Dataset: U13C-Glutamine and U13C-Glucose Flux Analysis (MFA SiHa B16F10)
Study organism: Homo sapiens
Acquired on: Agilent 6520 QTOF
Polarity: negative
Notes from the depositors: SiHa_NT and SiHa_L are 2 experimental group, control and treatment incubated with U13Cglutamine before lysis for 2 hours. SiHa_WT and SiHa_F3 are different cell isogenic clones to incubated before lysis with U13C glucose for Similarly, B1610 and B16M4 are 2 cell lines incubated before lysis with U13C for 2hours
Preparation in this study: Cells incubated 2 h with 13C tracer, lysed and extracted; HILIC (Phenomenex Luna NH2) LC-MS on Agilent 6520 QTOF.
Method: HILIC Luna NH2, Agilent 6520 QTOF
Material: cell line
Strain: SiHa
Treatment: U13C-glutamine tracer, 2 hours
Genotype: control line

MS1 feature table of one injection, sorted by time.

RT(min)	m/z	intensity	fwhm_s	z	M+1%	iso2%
14.55	296.887	9.8e2	34	-	-	-
14.57	196.930	2.7e3	33	-	-	-
14.57	297.106	2.4e3	20	-	-	-
14.57	358.109	2.2e3	8	-	-	-
14.57	583.053	1.7e3	20	-	-	-
14.57	242.946	1.6e3	19	-	-	-
14.57	447.128	1.4e3	18	-	-	-
14.57	200.901	1.4e3	26	-	-	-
14.57	236.923	1.2e3	17	-	-	-
14.57	350.012	1.1e3	21	-	-	-
14.59	561.071	2.7e3	18	1	32	26
14.59	379.994	1.8e3	18	-	-	-
14.59	328.164	1.6e3	22	-	-	-
14.59	666.159	1.6e3	13	-	-	-
14.59	390.136	1.3e3	21	-	-	-
14.59	234.916	1.2e3	14	-	-	-
14.59	445.090	1.1e3	13	-	-	-
14.60	644.178	3.3e3	15	1	27	-
14.60	548.192	2.4e3	13	-	-	-
14.60	358.013	2.0e3	18	-	-	-
14.60	570.173	1.0e3	16	-	-	-
14.62	425.146	1.6e3	14	-	-	-
14.62	458.194	1.3e3	16	-	-	-
14.62	240.954	1.3e3	20	-	-	-
14.62	198.918	1.0e3	9	-	-	-
14.64	449.107	2.8e3	18	-	-	-
14.64	195.049	2.5e3	37	-	-	-
14.64	527.076	1.6e3	8	-	-	-
14.64	443.108	1.5e3	13	-	-	-
14.64	471.091	1.2e3	20	-	-	-
14.64	133.050	1.2e3	19	-	-	-
14.64	261.128	1.2e3	19	-	-	-
14.64	626.166	1.0e3	9	-	-	-
14.65	214.938	1.7e3	16	-	-	-
14.65	319.078	1.5e3	8	-	-	-
14.65	242.219	1.1e3	18	-	-	-
14.67	136.044	2.9e3	26	-	-	-
14.67	358.113	1.8e3	21	-	-	-
14.67	236.919	1.4e3	14	-	-	-
14.67	245.060	1.1e3	20	-	-	-
